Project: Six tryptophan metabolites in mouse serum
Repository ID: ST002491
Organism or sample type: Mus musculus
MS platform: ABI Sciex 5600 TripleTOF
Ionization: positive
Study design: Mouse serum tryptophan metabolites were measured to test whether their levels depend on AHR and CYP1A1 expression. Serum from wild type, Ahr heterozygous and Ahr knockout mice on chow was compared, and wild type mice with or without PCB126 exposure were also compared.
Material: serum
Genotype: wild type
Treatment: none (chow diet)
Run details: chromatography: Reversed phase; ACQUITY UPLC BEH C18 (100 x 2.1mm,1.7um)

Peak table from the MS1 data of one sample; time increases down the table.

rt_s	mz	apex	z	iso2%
974	422.7595	6.4e2	-	-
976	403.3114	7.5e2	-	-
976	731.4785	4.3e2	-	-
979	509.2761	2.1e3	1	-
979	337.1471	2.1e3	-	-
979	309.2781	1.9e3	-	-
979	812.5407	9.0e2	-	-
979	827.5916	6.7e2	-	-
979	654.4301	4.5e2	-	-
979	683.9641	3.0e2	-	-
982	776.5150	1.6e3	1	-
982	509.3780	1.4e3	-	-
982	365.1962	1.2e3	-	-
982	521.3429	1.2e3	-	-
982	291.2669	1.0e3	-	-
982	824.5629	9.8e2	-	-
982	403.3132	8.7e2	-	-
982	844.5246	8.5e2	-	-
982	722.4762	8.5e2	-	-
982	834.5255	8.5e2	-	-
982	518.3197	7.4e2	-	-
982	787.5155	7.3e2	-	-
982	656.4202	6.9e2	-	-
982	840.6380	6.4e2	-	-
982	726.4671	6.4e2	-	-
982	481.2941	6.3e2	-	-
982	491.3680	5.8e2	-	-
982	559.4690	5.6e2	-	-
982	534.3583	5.5e2	-	-
982	610.9184	5.5e2	-	-
982	750.6206	5.0e2	-	-
982	627.5313	5.0e2	-	-
982	708.9607	4.8e2	-	-
982	431.2725	4.6e2	-	-
984	487.2953	9.3e2	1	-
984	743.5754	9.2e2	-	-
984	796.5043	5.5e2	-	-
984	595.3870	5.2e2	-	-
984	697.4554	5.1e2	-	-
984	715.5447	4.9e2	-	-
